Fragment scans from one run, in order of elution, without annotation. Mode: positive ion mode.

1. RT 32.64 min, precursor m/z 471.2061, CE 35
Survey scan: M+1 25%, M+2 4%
<pre>
140.8785(4),
144.9803(4),
159.0103(5),
162.9315(17),
177.0347(28),
205.0236(4),
223.1350(18),
273.0183(9),
285.0546(4),
291.0070(10),
294.7260(38),
302.9287(6),
308.1508(6),
309.0853(13),
320.1727(12),
320.9513(59),
339.0123(100),
425.2123(6),
426.8242(5),
452.3510(10),
453.2328(25),
462.2740(8)
</pre>

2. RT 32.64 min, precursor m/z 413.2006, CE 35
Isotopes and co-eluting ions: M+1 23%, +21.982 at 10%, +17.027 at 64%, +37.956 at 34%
<pre>
215.1933(7),
233.0741(4),
251.1964(16),
256.9752(4),
265.0689(4),
281.2093(7),
283.0692(15),
285.2709(5),
297.1453(4),
313.3411(10),
321.1666(4),
331.2761(7),
332.2084(5),
342.1078(9),
347.9315(5),
360.1799(5),
367.0477(6),
369.2426(6),
377.0879(44),
378.0621(11),
395.1585(100),
403.4700(4)
</pre>

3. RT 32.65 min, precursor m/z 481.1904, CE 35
<pre>
248.9518(6),
301.3131(14),
305.0038(7),
319.1952(15),
320.7591(16),
333.2595(18),
338.9044(19),
347.1138(12),
350.9868(17),
414.7440(9),
427.3380(7),
435.3329(6),
437.4610(8),
444.3666(13),
445.2102(16),
447.6722(12),
451.3854(12),
458.3578(7),
460.9039(9),
463.1120(100),
471.2656(12),
471.9373(11)
</pre>

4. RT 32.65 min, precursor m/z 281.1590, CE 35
<pre>
126.9949(10),
131.0863(6),
155.0461(8),
175.1089(6),
202.7633(5),
204.8292(5),
209.1232(5),
219.0630(13),
234.9572(34),
236.0078(4),
237.1547(5),
239.0706(20),
240.0915(15),
244.9030(9),
251.1741(10),
253.2209(27),
263.1183(100),
265.0720(22),
266.0223(9),
267.1276(5),
268.7427(7),
274.8747(9)
</pre>

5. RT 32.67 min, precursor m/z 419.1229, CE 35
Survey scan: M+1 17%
<pre>
273.1644(2),
286.2834(13),
287.1229(100)
</pre>

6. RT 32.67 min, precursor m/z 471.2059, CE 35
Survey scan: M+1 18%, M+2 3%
<pre>
145.0109(7),
158.9364(9),
162.9599(14),
177.0569(27),
222.9924(25),
273.0089(7),
285.0355(4),
291.1080(14),
294.8558(23),
303.0826(3),
320.8729(55),
338.9473(100),
341.1368(4),
395.0853(6),
407.1249(5),
425.2256(9),
427.4108(4),
435.4511(4),
449.9667(4),
452.5027(8),
453.2273(21),
462.7014(3)
</pre>

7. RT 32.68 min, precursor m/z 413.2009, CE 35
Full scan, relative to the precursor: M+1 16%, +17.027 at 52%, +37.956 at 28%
<pre>
171.0408(4),
224.9761(5),
251.0586(14),
262.9810(4),
281.0371(4),
283.0723(9),
297.3469(7),
301.1596(6),
313.2596(14),
337.1927(4),
341.2756(4),
342.3363(28),
359.2791(8),
360.2581(12),
367.0379(7),
377.1519(30),
378.0123(13),
391.9585(5),
394.2622(4),
395.2946(100),
402.4241(7),
404.0920(10)
</pre>

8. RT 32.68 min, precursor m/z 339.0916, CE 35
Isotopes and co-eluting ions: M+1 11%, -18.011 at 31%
<pre>
141.1396(13),
145.0042(6),
159.1104(17),
162.8141(7),
165.0513(9),
177.0900(61),
183.0809(10),
231.0948(4),
235.2394(2),
247.2815(2),
261.0165(3),
273.3095(2),
277.1287(3),
279.0124(6),
291.2909(2),
293.3305(4),
303.1975(12),
310.9749(5),
315.1150(2),
316.1671(2),
321.2197(100),
329.7990(3)
</pre>

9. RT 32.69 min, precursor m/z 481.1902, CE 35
<pre>
149.0591(14),
186.9824(11),
269.1768(13),
301.0911(25),
304.3741(10),
319.1035(38),
320.8374(16),
333.2791(39),
338.9656(8),
349.2477(15),
351.1959(12),
359.2056(9),
362.7439(8),
391.3389(16),
414.9644(9),
423.8141(11),
435.1918(9),
437.0009(23),
445.3362(19),
457.8236(13),
463.2870(100),
466.7274(8)
</pre>

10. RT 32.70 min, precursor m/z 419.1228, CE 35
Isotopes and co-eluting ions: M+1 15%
<pre>
273.0587(3),
286.1068(13),
287.1242(100)
</pre>

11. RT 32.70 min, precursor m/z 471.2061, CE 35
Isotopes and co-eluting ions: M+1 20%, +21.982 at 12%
<pre>
140.9601(6),
159.1431(5),
163.0106(15),
177.1079(22),
223.0652(17),
273.0058(5),
291.0707(9),
294.1054(8),
294.9635(16),
303.0808(3),
308.8574(11),
311.2837(3),
320.3852(14),
321.0522(27),
339.0486(100),
420.8676(3),
425.2423(4),
427.2481(11),
435.1840(6),
453.1459(27),
461.3766(4),
462.3275(5)
</pre>

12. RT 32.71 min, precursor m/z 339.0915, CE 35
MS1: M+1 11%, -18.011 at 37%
<pre>
141.0902(16),
144.9095(4),
159.1189(24),
162.9688(8),
164.9476(4),
177.0549(80),
183.0241(14),
235.2711(3),
265.1895(3),
279.0950(7),
292.2348(7),
293.1845(9),
294.2213(4),
302.3731(4),
303.2368(19),
310.7301(3),
311.3366(6),
320.3465(34),
321.1675(100),
329.6685(2),
330.2963(8),
332.2857(3)
</pre>

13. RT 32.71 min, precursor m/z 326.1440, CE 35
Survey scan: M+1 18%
<pre>
105.0189(3),
230.9106(21),
249.0318(12),
268.1698(5),
269.1879(27),
270.2349(4),
273.0155(18),
290.2799(13),
290.9234(100)
</pre>

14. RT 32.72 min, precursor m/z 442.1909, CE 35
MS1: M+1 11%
<pre>
162.8780(4),
302.9344(4),
320.2812(9),
321.0287(38),
338.0271(10),
338.9674(100),
345.0820(3),
363.3437(5),
374.1794(4),
423.2715(6),
424.1820(6),
425.2195(13),
432.4376(2)
</pre>

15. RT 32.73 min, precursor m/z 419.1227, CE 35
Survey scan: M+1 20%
<pre>
273.0922(3),
286.3074(14),
287.1338(100)
</pre>

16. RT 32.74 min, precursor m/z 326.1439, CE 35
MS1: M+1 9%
<pre>
104.9153(3),
231.0301(19),
249.0621(10),
268.1764(3),
269.1923(14),
273.0753(14),
290.8800(100)
</pre>

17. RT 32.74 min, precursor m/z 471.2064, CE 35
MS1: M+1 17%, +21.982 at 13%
<pre>
159.1113(6),
162.8497(8),
177.0287(14),
223.0517(14),
273.0166(5),
291.0988(14),
294.9351(20),
303.0781(8),
309.0829(13),
320.8586(41),
338.9953(100),
348.9868(4),
407.1291(5),
424.3078(5),
425.2668(3),
426.4675(4),
427.3050(8),
435.1477(6),
452.2579(3),
453.2848(34),
461.7135(5),
462.4779(4)
</pre>

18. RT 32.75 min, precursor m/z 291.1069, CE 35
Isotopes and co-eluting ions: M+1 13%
<pre>
83.9823(7),
109.0106(8),
125.8469(7),
127.0364(23),
168.1377(13),
169.1228(31),
188.8109(9),
204.1768(11),
205.1268(11),
227.1187(6),
231.0968(35),
234.9349(6),
243.2704(12),
245.1725(24),
247.2315(10),
260.1404(7),
261.1003(9),
263.1650(19),
272.0954(17),
273.1119(100),
281.2770(20),
282.1252(8)
</pre>

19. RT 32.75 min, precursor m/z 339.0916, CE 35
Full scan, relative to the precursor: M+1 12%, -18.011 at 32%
<pre>
141.0874(14),
144.8862(5),
159.0037(12),
162.9308(10),
165.0562(7),
177.0151(59),
183.1138(20),
223.0728(2),
277.1848(2),
279.2596(7),
285.1240(2),
292.1612(3),
293.1523(8),
295.1850(6),
297.1851(3),
298.0583(4),
303.0068(17),
307.1115(3),
311.3058(7),
320.3765(36),
321.1152(100),
324.3189(2)
</pre>

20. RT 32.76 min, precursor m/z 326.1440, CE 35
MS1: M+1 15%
<pre>
105.0210(3),
230.9257(19),
249.0598(11),
269.1628(8),
273.0189(16),
290.8896(100)
</pre>

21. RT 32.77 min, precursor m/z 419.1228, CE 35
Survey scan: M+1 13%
<pre>
273.2021(3),
286.0974(7),
287.1076(100)
</pre>

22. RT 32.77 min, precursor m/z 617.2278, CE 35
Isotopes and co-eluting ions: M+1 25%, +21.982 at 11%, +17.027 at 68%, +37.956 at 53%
<pre>
293.2303(10),
372.1694(9),
441.1205(25),
455.5172(11),
464.7489(9),
469.3835(9),
510.1992(12),
512.8611(9),
528.7755(14),
549.3687(10),
550.6189(12),
556.4815(11),
563.3046(9),
568.3200(13),
583.7738(10),
586.1102(17),
592.0797(16),
595.3963(12),
598.2829(32),
599.3665(100),
603.9605(17),
606.3585(21)
</pre>

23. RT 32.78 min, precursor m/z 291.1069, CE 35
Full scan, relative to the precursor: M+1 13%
<pre>
84.0421(5),
85.0966(6),
126.1692(14),
127.0510(28),
168.0395(6),
169.0815(20),
189.0841(10),
203.1445(9),
204.9650(14),
213.0716(5),
217.1882(10),
231.1388(58),
233.2628(7),
242.0075(6),
244.9615(38),
247.2211(8),
255.0682(6),
259.2108(7),
263.2903(12),
272.2653(34),
273.1314(100),
281.8821(11)
</pre>

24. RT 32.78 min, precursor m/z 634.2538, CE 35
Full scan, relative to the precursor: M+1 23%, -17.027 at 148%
<pre>
371.0189(14),
413.2489(16),
417.5009(21),
446.3154(14),
455.1742(12),
471.3124(18),
473.0990(28),
501.3265(45),
514.6917(100),
552.8533(11),
570.5520(14),
579.5972(21),
580.4186(13),
588.0502(35),
590.4441(14),
597.3933(16),
612.4646(13),
615.4544(34),
616.4266(28),
617.7385(13),
621.9358(15),
624.4012(19)
</pre>

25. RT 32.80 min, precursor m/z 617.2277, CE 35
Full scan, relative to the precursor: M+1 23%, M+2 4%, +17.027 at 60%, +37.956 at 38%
<pre>
321.3729(12),
351.0775(25),
357.2951(20),
373.2596(10),
411.2702(15),
413.0950(10),
423.3817(17),
442.1744(11),
455.4211(16),
458.4788(13),
462.2446(30),
469.3836(23),
486.5253(23),
500.6859(13),
536.6324(12),
541.2607(23),
552.9388(20),
567.1308(17),
570.4926(20),
586.2896(9),
598.3015(16),
599.3415(100)
</pre>

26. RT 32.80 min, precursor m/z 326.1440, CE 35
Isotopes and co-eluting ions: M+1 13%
<pre>
104.9674(3),
231.1347(15),
248.9495(9),
269.2074(4),
273.0244(13),
290.8837(100)
</pre>

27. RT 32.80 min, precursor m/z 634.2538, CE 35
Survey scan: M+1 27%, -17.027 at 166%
<pre>
224.0551(8),
311.1146(9),
331.2473(16),
344.2177(12),
388.3577(18),
401.3789(10),
448.1929(8),
459.3210(13),
472.4556(10),
501.4089(24),
502.0723(16),
503.5994(11),
507.0110(19),
514.6132(100),
520.2594(13),
545.1989(11),
587.9557(52),
595.1350(22),
602.1243(13),
615.4865(57),
616.4839(85),
625.1551(12)
</pre>

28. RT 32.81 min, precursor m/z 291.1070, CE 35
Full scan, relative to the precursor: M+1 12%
<pre>
83.9645(7),
127.0575(38),
129.0761(5),
168.1100(21),
169.0129(33),
187.0876(5),
189.1272(5),
190.1603(6),
203.9815(13),
205.1110(7),
213.0469(6),
217.0875(14),
231.0930(62),
243.0404(5),
245.0132(16),
246.1096(5),
247.2783(5),
254.8219(4),
263.1123(8),
272.0240(18),
273.0901(100),
281.7711(13)
</pre>

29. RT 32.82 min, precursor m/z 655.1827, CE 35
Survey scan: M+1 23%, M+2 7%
<pre>
302.9972(10),
320.8769(3),
331.2697(4),
344.8300(4),
346.8962(9),
363.1344(16),
423.4136(3),
492.4846(4),
493.1934(9),
525.2804(22),
565.0573(4),
567.1564(100),
589.2421(7),
591.6995(4),
595.2994(3),
608.0793(3),
611.1860(10),
618.9045(7),
624.1116(4),
636.4891(8),
637.5694(13),
642.2542(3)
</pre>

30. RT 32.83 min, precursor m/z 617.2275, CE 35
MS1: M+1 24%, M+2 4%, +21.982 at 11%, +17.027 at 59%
<pre>
308.8896(6),
323.2764(10),
429.3943(14),
441.2437(15),
445.2689(6),
446.1649(6),
454.2396(21),
455.3792(9),
471.3137(10),
484.4493(19),
495.2529(21),
497.1896(9),
550.5497(9),
557.2106(11),
573.2584(6),
581.2568(18),
582.3052(8),
585.8199(9),
589.3080(14),
599.0989(100),
599.8027(10),
602.5372(8)
</pre>

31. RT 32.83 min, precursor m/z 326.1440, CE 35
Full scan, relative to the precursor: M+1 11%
<pre>
104.9646(3),
230.9628(21),
248.8412(11),
269.2012(3),
273.0759(16),
290.8865(100)
</pre>

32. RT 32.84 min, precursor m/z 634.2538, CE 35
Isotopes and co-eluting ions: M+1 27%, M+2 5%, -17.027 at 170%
<pre>
331.2118(15),
373.8618(9),
392.2170(9),
459.2484(8),
472.4272(8),
501.2446(15),
514.4727(100),
515.2359(27),
553.6607(12),
555.1769(7),
556.7718(13),
569.9507(9),
573.0921(12),
576.4427(18),
591.4798(16),
593.5422(9),
611.8931(12),
615.3881(20),
616.4315(30),
621.9040(27),
622.6461(11),
625.0272(24)
</pre>

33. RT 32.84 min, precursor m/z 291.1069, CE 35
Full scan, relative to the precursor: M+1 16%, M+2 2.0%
<pre>
84.0540(8),
84.9218(9),
126.0609(32),
127.0392(40),
129.0149(7),
168.0214(32),
169.0632(27),
189.0578(16),
190.1016(7),
203.1800(6),
204.1357(17),
205.1652(13),
212.0631(7),
213.0825(8),
228.1339(10),
231.0809(52),
245.1667(38),
246.0103(7),
255.1390(7),
263.1729(10),
272.0964(44),
273.1299(100)
</pre>

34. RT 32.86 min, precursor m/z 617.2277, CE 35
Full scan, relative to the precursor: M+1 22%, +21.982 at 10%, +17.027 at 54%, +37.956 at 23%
<pre>
307.2111(11),
373.4487(12),
395.2486(14),
410.3419(14),
421.4138(13),
437.3622(19),
441.3987(22),
454.0532(14),
455.3661(28),
465.2958(25),
469.3236(24),
483.5500(11),
485.3217(18),
492.2393(14),
531.2367(20),
546.1695(10),
548.8342(10),
563.2720(20),
572.7428(27),
581.6492(12),
598.2386(36),
599.2524(100)
</pre>

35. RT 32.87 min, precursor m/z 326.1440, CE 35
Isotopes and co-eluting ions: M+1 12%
<pre>
104.9922(3),
230.9445(20),
248.9238(15),
269.2078(3),
273.0839(15),
290.8204(100)
</pre>

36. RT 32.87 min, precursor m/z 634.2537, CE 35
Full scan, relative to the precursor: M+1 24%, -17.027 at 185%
<pre>
258.9957(16),
331.3248(18),
367.2130(23),
385.2739(23),
403.2689(21),
453.5443(18),
471.4118(44),
501.3589(73),
502.2688(22),
503.3879(17),
507.0361(19),
514.2177(100),
514.8610(59),
517.6661(26),
589.4574(25),
600.1447(34),
601.8379(27),
605.6240(18),
615.3937(72),
616.2316(47),
617.0164(19),
624.5198(56)
</pre>

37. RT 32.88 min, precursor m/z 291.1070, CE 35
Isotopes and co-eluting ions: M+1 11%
<pre>
83.8747(17),
85.0130(9),
125.9787(25),
126.9479(51),
168.1104(27),
169.1151(43),
189.0292(14),
204.1715(33),
205.1349(10),
209.8928(11),
212.9875(10),
228.2197(11),
230.9612(100),
245.1068(28),
246.1876(8),
246.9379(7),
249.9589(7),
255.2682(11),
263.1484(11),
272.3061(54),
273.0939(94),
282.1790(9)
</pre>

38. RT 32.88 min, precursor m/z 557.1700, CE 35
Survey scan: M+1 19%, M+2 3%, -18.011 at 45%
<pre>
273.1151(22),
279.3298(11),
291.0420(24),
324.7518(19),
377.0807(16),
395.2922(21),
396.0487(12),
423.3939(23),
436.2444(10),
472.2676(11),
475.2980(10),
480.4160(15),
494.6597(36),
496.0253(11),
502.7477(14),
512.4350(12),
515.9133(13),
520.5002(10),
521.2302(28),
535.4528(17),
538.4324(23),
539.2705(100)
</pre>

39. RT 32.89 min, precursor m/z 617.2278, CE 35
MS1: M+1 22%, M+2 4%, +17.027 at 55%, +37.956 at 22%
<pre>
272.9152(11),
305.1375(10),
333.3802(10),
339.1613(11),
369.3463(10),
393.0884(17),
426.2953(11),
433.1699(26),
453.2068(31),
455.2036(32),
485.3214(14),
487.3366(51),
496.2867(11),
499.7061(13),
527.0128(37),
533.3594(21),
540.0463(13),
551.5023(23),
559.4984(21),
580.3965(22),
596.4845(21),
599.3421(100)
</pre>

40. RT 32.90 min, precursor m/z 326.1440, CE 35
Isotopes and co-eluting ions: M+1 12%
<pre>
104.9933(3),
230.9265(19),
248.2946(2),
248.9438(10),
269.3035(2),
273.0793(14),
290.8842(100)
</pre>

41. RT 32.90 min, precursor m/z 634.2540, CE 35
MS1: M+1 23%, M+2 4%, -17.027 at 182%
<pre>
331.1712(66),
367.3127(26),
401.4315(33),
408.9755(21),
439.2419(24),
458.2076(23),
459.4537(31),
471.1622(22),
473.2067(23),
475.7463(21),
480.2472(21),
501.0189(100),
524.4649(28),
539.3875(28),
553.4037(22),
564.9268(36),
586.0455(24),
591.4485(59),
615.3990(56),
616.4833(33),
622.9550(49),
624.8067(29)
</pre>

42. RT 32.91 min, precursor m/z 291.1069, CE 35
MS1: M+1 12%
<pre>
83.9230(11),
125.9741(19),
126.9942(42),
167.9741(24),
169.1087(22),
189.2234(13),
190.1465(6),
204.1599(12),
205.1063(5),
212.1513(7),
217.1907(5),
226.9349(6),
227.9544(9),
229.0543(8),
230.9659(93),
245.1417(13),
247.1654(7),
255.0586(12),
259.1760(5),
263.2175(8),
272.2737(48),
273.0949(100)
</pre>

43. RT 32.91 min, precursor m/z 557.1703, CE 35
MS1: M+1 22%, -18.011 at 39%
<pre>
271.0597(14),
279.3471(11),
291.2003(14),
309.0992(30),
313.3593(20),
328.2208(11),
394.1470(19),
395.2344(20),
402.3716(15),
427.2806(11),
433.3475(12),
435.1240(11),
451.7854(11),
465.8137(13),
480.0739(14),
480.7432(11),
493.3773(14),
509.6512(14),
520.8694(13),
521.6418(31),
538.3050(30),
539.2185(100)
</pre>

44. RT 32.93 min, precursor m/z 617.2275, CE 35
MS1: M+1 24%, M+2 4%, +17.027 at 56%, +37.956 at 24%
<pre>
225.2823(22),
234.9824(37),
251.1981(20),
306.1436(22),
340.0739(21),
455.2916(95),
462.8443(27),
463.4827(46),
481.1944(20),
485.1896(31),
487.2790(31),
495.0350(45),
550.3994(26),
560.0475(21),
571.4078(39),
573.4341(32),
581.1340(56),
598.3257(100),
599.1221(38),
599.7597(45),
608.2599(59),
608.9717(28)
</pre>

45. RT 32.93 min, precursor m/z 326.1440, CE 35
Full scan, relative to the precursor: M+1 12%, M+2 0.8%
<pre>
104.9336(3),
230.9984(19),
248.8612(12),
269.2466(5),
273.0521(15),
290.9153(100)
</pre>

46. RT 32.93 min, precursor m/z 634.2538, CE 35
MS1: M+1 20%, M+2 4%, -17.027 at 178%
<pre>
273.2879(39),
331.2099(80),
355.1273(23),
385.1962(49),
431.0503(28),
432.0685(23),
454.5198(27),
457.2895(49),
471.0979(39),
479.1702(25),
524.0214(33),
567.1978(35),
571.1801(32),
572.7595(58),
587.1217(48),
589.0024(41),
590.1477(43),
611.7114(23),
615.4100(70),
616.3184(100),
619.2338(27),
624.6269(28)
</pre>

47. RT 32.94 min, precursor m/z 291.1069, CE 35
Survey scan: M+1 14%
<pre>
84.0059(17),
109.0693(6),
126.0177(26),
126.9563(43),
168.1788(32),
169.0740(25),
187.0296(6),
189.0063(11),
204.2086(24),
205.2536(11),
211.9450(7),
217.1481(6),
228.1245(7),
229.0990(7),
231.0875(46),
245.2161(15),
247.2563(8),
255.2096(7),
259.8739(10),
263.1321(13),
272.0973(40),
273.1148(100)
</pre>

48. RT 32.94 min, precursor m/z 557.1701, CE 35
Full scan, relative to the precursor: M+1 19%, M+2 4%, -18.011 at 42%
<pre>
273.2894(12),
291.3091(13),
309.2018(18),
395.1172(9),
402.8375(15),
409.1809(14),
410.8008(9),
412.8068(11),
417.3633(10),
420.3337(10),
423.2375(17),
464.1551(10),
479.1074(10),
513.2755(14),
520.7200(32),
521.6955(13),
524.5939(10),
532.6555(14),
535.5714(10),
538.4526(26),
539.3268(100),
548.6577(18)
</pre>

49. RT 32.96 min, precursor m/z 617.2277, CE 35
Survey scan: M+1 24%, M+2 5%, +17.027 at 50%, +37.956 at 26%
<pre>
238.1043(14),
287.1442(16),
288.9741(18),
333.3429(14),
437.0856(42),
445.3775(26),
453.4337(35),
455.2315(48),
464.8104(19),
465.8644(15),
470.4073(37),
493.1131(20),
495.2518(36),
497.0079(22),
517.1386(33),
519.2719(21),
569.5150(18),
573.2346(39),
581.2547(47),
598.3848(51),
599.4139(100),
608.0925(39)
</pre>

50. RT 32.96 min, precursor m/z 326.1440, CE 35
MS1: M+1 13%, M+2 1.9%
<pre>
104.9624(3),
231.1014(15),
249.1163(8),
269.2502(4),
273.0363(16),
290.8879(100)
</pre>

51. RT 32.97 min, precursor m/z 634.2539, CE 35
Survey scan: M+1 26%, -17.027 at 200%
<pre>
292.8765(17),
295.0477(20),
297.1609(26),
331.3061(39),
385.0891(43),
386.3384(21),
418.2708(23),
459.3607(26),
471.6680(27),
472.4977(27),
501.3354(40),
502.3388(19),
514.5629(58),
556.5475(18),
561.6342(39),
567.8703(28),
588.2969(17),
603.3309(17),
615.2277(100),
616.3026(47),
617.4969(72),
624.5165(54)
</pre>

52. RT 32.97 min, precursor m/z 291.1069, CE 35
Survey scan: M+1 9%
<pre>
83.9555(10),
109.0526(5),
126.0038(16),
127.0426(40),
168.1033(15),
168.9934(25),
188.9844(8),
204.0522(13),
212.2153(7),
213.0548(7),
217.0767(10),
228.0526(9),
229.0650(5),
230.9608(76),
237.0307(5),
245.1223(33),
249.0555(13),
255.1801(8),
263.2355(15),
272.1215(42),
273.1924(100),
278.8560(7)
</pre>

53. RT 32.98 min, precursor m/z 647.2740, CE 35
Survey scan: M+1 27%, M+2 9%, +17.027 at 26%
<pre>
242.9716(7),
309.0407(10),
311.0688(100),
337.3541(14),
339.1747(13),
345.3868(17),
381.0969(17),
433.2274(9),
459.2714(9),
485.0265(14),
492.4621(9),
497.0176(8),
515.1711(9),
519.7719(7),
565.0950(6),
579.9825(7),
581.7761(7),
593.1550(8),
603.1891(6),
611.3480(7),
628.5151(30),
629.1330(30)
</pre>

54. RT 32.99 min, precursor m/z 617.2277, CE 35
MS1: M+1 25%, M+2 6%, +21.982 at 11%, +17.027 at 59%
<pre>
187.0784(20),
251.2403(30),
335.2665(17),
405.2529(18),
436.3073(23),
437.2528(43),
439.3366(32),
442.5163(27),
455.3727(58),
459.3774(51),
465.2803(21),
485.2215(17),
495.0203(27),
504.0590(27),
544.0081(18),
550.9103(59),
553.0098(36),
571.4385(17),
576.7342(33),
591.8639(60),
599.3405(100),
604.4484(43)
</pre>

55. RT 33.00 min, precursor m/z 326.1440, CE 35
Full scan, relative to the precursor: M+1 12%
<pre>
104.9431(3),
230.9551(21),
249.0563(10),
269.2183(5),
272.9566(15),
290.8862(100)
</pre>

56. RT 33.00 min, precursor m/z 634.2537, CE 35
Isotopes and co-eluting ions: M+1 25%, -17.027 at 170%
<pre>
331.2420(22),
369.2177(23),
397.1401(20),
418.0331(16),
475.2977(25),
485.0947(24),
499.5764(15),
502.3394(38),
542.8862(37),
543.8074(17),
550.8923(30),
557.5151(29),
566.2791(27),
571.5488(18),
587.9502(64),
590.3503(29),
595.1945(22),
597.3135(29),
605.9297(25),
615.3168(100),
616.0949(63),
624.8456(49)
</pre>

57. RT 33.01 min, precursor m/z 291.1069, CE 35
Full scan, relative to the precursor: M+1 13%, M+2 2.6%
<pre>
83.9815(10),
125.9903(21),
126.9540(30),
168.1215(18),
169.0800(14),
187.1320(7),
189.0743(8),
204.1183(17),
205.1168(6),
212.1938(6),
228.0520(8),
230.9818(53),
233.2616(6),
244.9244(25),
246.1821(11),
247.2170(6),
249.2837(11),
259.2520(6),
260.2510(6),
263.2348(14),
272.0263(34),
273.1219(100)
</pre>

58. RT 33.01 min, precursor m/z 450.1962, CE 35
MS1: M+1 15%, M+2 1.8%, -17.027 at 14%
<pre>
145.0665(100),
150.1049(5),
162.8998(35),
174.9522(11),
180.8824(7),
186.9838(12),
199.0873(4),
205.0283(25),
217.1296(78),
229.1388(12),
234.9509(87),
240.8762(8),
247.1651(23),
258.8308(23),
265.1167(32),
270.8389(15),
295.0469(29),
300.9879(59),
318.1129(12),
319.1288(7),
431.1131(4),
432.8210(35)
</pre>

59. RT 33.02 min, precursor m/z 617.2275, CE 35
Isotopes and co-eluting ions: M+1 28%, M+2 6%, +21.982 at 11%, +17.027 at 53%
<pre>
437.2913(25),
440.3107(21),
441.1589(12),
446.6951(16),
454.4631(13),
455.0914(15),
463.0351(13),
469.1021(12),
470.5344(28),
501.5272(15),
513.3886(12),
559.8187(46),
567.9054(12),
571.2025(35),
573.2560(34),
578.2023(12),
581.3964(40),
584.1733(29),
596.2802(17),
598.4494(50),
599.4275(100),
601.2801(37)
</pre>

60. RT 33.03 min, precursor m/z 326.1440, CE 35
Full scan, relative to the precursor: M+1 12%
<pre>
104.9740(3),
230.9911(20),
249.0359(10),
268.2115(2),
269.2383(6),
272.9872(15),
290.8969(100)
</pre>

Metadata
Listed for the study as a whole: Petroselinum crispum, blank sample
Acquired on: LTQ-FT (Thermo Fisher Scientific)
Run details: treatment: cultivation shelf grown, 15N labeled; organism: Petroselinum crispum; cultivar: Paramount; tissue: shoot
Data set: LC-MS analysis of parsley
Repository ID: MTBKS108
